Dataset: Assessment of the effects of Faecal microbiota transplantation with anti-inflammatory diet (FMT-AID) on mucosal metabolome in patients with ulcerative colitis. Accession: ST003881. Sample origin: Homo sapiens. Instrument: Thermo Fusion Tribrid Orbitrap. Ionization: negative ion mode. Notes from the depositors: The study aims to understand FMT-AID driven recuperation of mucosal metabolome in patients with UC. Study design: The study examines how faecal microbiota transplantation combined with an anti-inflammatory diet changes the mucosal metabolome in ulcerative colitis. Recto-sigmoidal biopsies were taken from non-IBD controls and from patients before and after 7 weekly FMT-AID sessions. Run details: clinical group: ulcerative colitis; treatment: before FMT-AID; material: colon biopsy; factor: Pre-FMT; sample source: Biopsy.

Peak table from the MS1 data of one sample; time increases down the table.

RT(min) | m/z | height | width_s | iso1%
9.34 | 309.102 | 1.7e4 | 61 | -
9.34 | 540.368 | 1.5e4 | 23 | -
9.37 | 632.174 | 1.2e5 | 7 | 39
9.37 | 73.352 | 1.0e5 | 9 | -
9.37 | 177.092 | 6.4e4 | 9 | -
9.37 | 73.464 | 4.1e4 | 7 | -
9.37 | 746.115 | 3.1e4 | 7 | -
9.37 | 179.108 | 2.9e4 | 7 | -
9.37 | 644.194 | 2.8e4 | 7 | -
9.37 | 750.139 | 2.7e4 | 7 | -
9.37 | 337.167 | 1.7e4 | 10 | -
9.40 | 233.119 | 1.9e5 | 9 | -
9.40 | 409.177 | 1.4e5 | 7 | -
9.40 | 487.194 | 1.3e5 | 7 | -
9.40 | 436.196 | 1.1e5 | 7 | -
9.40 | 189.129 | 9.6e4 | 7 | -
9.40 | 209.082 | 4.3e4 | 9 | -
9.40 | 676.164 | 2.6e4 | 24 | -
9.40 | 524.245 | 2.5e4 | 7 | -
9.40 | 301.166 | 2.1e4 | 10 | -
9.40 | 114.056 | 1.3e4 | 56 | -
9.43 | 394.297 | 1.8e5 | 5 | -
9.43 | 421.223 | 1.3e5 | 5 | -
9.43 | 416.230 | 1.0e5 | 5 | -
9.43 | 389.211 | 9.5e4 | 9 | -
9.43 | 335.224 | 9.0e4 | 9 | -
9.43 | 239.060 | 7.4e4 | 10 | -
9.43 | 357.062 | 6.2e4 | 16 | -
9.43 | 464.184 | 4.1e4 | 7 | -
9.43 | 238.072 | 4.1e4 | 11 | -
9.43 | 327.219 | 3.3e4 | 56 | -
9.43 | 195.103 | 2.8e4 | 14 | -
9.43 | 207.066 | 1.9e4 | 11 | -
9.43 | 223.028 | 1.7e4 | 7 | -
9.43 | 369.175 | 1.5e4 | 56 | -
9.46 | 330.175 | 1.5e5 | 9 | -
9.46 | 223.134 | 8.5e4 | 7 | -
9.46 | 267.161 | 4.9e4 | 30 | -
9.46 | 293.180 | 3.7e4 | 23 | -
9.46 | 353.200 | 2.4e4 | 14 | -
